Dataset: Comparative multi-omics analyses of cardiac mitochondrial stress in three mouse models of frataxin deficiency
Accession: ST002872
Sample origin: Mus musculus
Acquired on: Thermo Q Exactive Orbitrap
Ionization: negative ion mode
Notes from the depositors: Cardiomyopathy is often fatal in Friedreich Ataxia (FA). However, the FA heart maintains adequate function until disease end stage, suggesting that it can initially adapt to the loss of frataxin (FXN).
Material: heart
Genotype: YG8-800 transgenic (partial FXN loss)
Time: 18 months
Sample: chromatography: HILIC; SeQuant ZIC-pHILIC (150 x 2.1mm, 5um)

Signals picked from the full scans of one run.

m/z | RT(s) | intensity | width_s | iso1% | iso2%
361.008 | 826 | 2.6e4 | 8 | - | -
175.036 | 826 | 2.5e4 | 8 | - | -
412.882 | 826 | 2.4e4 | 19 | - | -
309.992 | 826 | 2.1e4 | 9 | - | -
114.003 | 826 | 2.1e4 | 34 | - | -
404.014 | 827 | 9.2e4 | 20 | - | -
314.906 | 827 | 8.4e4 | 57 | - | -
314.880 | 827 | 6.8e4 | 22 | - | -
226.003 | 827 | 3.4e4 | 11 | - | -
134.990 | 827 | 2.7e4 | 13 | - | -
339.070 | 827 | 2.3e4 | 15 | - | -
288.084 | 828 | 6.5e4 | 17 | - | -
261.073 | 828 | 5.5e4 | 10 | - | -
392.077 | 828 | 2.8e4 | 13 | - | -
243.062 | 828 | 2.3e4 | 6 | - | -
112.015 | 830 | 4.2e4 | 69 | - | -
150.001 | 830 | 3.8e4 | 33 | - | -
199.097 | 830 | 1.9e4 | 9 | - | -
149.989 | 831 | 2.5e4 | 32 | - | -
123.028 | 831 | 2.1e4 | 28 | - | -
338.066 | 832 | 2.1e5 | 18 | - | -
282.029 | 832 | 2.1e5 | 10 | - | -
484.027 | 832 | 1.2e5 | 11 | - | -
189.124 | 832 | 9.2e4 | 14 | - | -
569.552 | 832 | 2.8e4 | 11 | - | -
709.121 | 833 | 2.1e5 | 13 | 27 | 12
753.085 | 833 | 4.4e4 | 15 | - | -
131.091 | 833 | 2.1e4 | 19 | - | -
174.041 | 833 | 2.0e4 | 98 | - | -
655.109 | 835 | 6.5e4 | 15 | - | -
304.079 | 835 | 2.6e4 | 10 | - | -
807.097 | 835 | 2.5e4 | 9 | - | -
256.236 | 835 | 2.4e4 | 247 | - | -
193.024 | 835 | 2.0e4 | 38 | - | -
217.072 | 835 | 2.0e4 | 13 | - | -
306.067 | 836 | 2.4e5 | 11 | 30 | -
190.036 | 836 | 1.8e5 | 10 | - | -
731.104 | 836 | 1.3e5 | 13 | 23 | -
247.057 | 836 | 9.9e4 | 11 | - | -
229.046 | 836 | 3.4e4 | 9 | - | -
